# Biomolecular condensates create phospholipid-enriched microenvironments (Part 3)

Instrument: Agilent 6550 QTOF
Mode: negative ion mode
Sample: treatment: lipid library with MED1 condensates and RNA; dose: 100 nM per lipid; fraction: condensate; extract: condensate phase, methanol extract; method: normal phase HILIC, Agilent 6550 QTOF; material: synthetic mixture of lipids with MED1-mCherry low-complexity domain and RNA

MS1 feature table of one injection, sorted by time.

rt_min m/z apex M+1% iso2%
24.57 294.091 2.2e4 - -
24.72 265.144 1.3e4 - -
24.78 373.009 1.9e4 - -
24.78 167.019 1.3e4 - -
24.93 289.259 1.6e4 - -
24.96 116.928 1.3e4 - -
25.05 285.987 1.3e4 - -
25.08 167.019 1.6e4 - -
25.08 123.012 1.3e4 - -
25.18 233.082 2.0e4 - -
25.18 120.977 1.2e4 - -
25.20 226.990 1.2e4 - -
25.25 200.990 1.0e4 - -
25.26 391.007 1.2e4 - -
25.28 152.007 1.8e4 - -
25.28 251.094 1.0e4 - -
25.30 256.978 9.7e3 - -
25.31 349.063 1.8e4 - -
25.43 387.022 9.1e3 - -
25.46 134.993 9.9e3 - -
25.49 335.047 2.6e4 - -
25.51 156.997 8.7e3 - -
25.53 300.986 9.0e3 - -
25.53 285.986 7.3e3 - -
25.56 178.004 1.5e4 - -
25.58 157.090 6.3e3 - -
25.59 179.000 3.1e4 - -
25.59 405.024 2.3e4 - -
25.59 163.988 1.6e4 - -
25.59 357.028 1.1e4 - -
25.63 193.031 1.1e4 - -
25.63 663.134 7.2e3 - -
25.63 182.965 6.8e3 - -
25.63 685.116 6.4e3 - -
25.63 627.137 6.4e3 - -
25.64 164.985 3.0e4 - -
25.64 61.017 1.3e4 - -
25.64 641.153 7.9e3 - -
25.64 406.026 6.4e3 - -
25.64 311.969 4.5e3 - -
25.66 254.994 6.7e3 - -
25.68 210.988 7.6e3 - -
25.68 328.083 4.6e3 - -
25.68 283.009 4.0e3 - -
25.69 619.171 7.5e3 - -
25.69 339.018 6.8e3 - -
25.69 391.172 5.1e3 - -
25.71 225.003 7.8e3 - -
25.71 605.155 7.1e3 - -
25.71 166.983 6.7e3 - -
25.71 298.008 4.6e3 - -
25.73 341.008 9.6e3 - -
25.73 269.005 6.2e3 - -
25.73 143.021 5.8e3 - -
25.73 143.034 5.2e3 - -
25.73 312.968 4.7e3 - -
25.73 679.109 4.3e3 - -
25.73 417.072 3.8e3 - -
25.73 34.968 3.8e3 - -
25.74 160.936 2.3e4 - -
25.74 251.007 7.9e3 - -
25.74 158.940 7.4e3 - -
25.74 369.994 3.9e3 - -
25.74 665.093 3.7e3 - -
25.74 243.990 3.5e3 - -
25.76 208.992 2.1e4 - -
25.76 296.009 1.9e4 - -
25.76 297.006 1.8e4 - -
25.76 253.999 7.1e3 - -
25.76 213.036 6.5e3 - -
25.76 426.983 2.9e3 - -
25.77 295.012 1.2e4 - -
25.77 209.992 6.6e3 - -
25.77 308.034 5.7e3 - -
25.77 277.999 4.8e3 - -
25.77 278.996 4.6e3 - -
25.77 326.029 4.3e3 - -
25.77 370.991 3.5e3 - -
25.77 322.006 3.5e3 - -
25.77 299.003 3.3e3 - -
25.79 252.003 1.6e4 - -
25.79 354.031 1.3e4 - -
25.79 207.000 5.8e3 - -
25.79 118.035 5.7e3 - -
25.79 146.013 3.2e3 - -
25.81 309.027 1.8e4 - -
25.81 207.995 1.4e4 - -
25.81 294.018 4.0e3 - -
25.82 310.024 3.4e4 - -
25.82 267.014 3.2e4 - -
25.82 311.021 2.9e4 21 -
25.82 252.999 2.1e4 - -
25.82 223.010 1.9e4 - -
25.82 222.011 1.5e4 - -
25.82 353.033 9.3e3 - -
25.82 268.013 8.6e3 - -
25.82 127.002 7.7e3 - -
25.82 207.041 4.2e3 - -
25.82 204.943 3.8e3 - -
25.82 205.031 3.4e3 - -
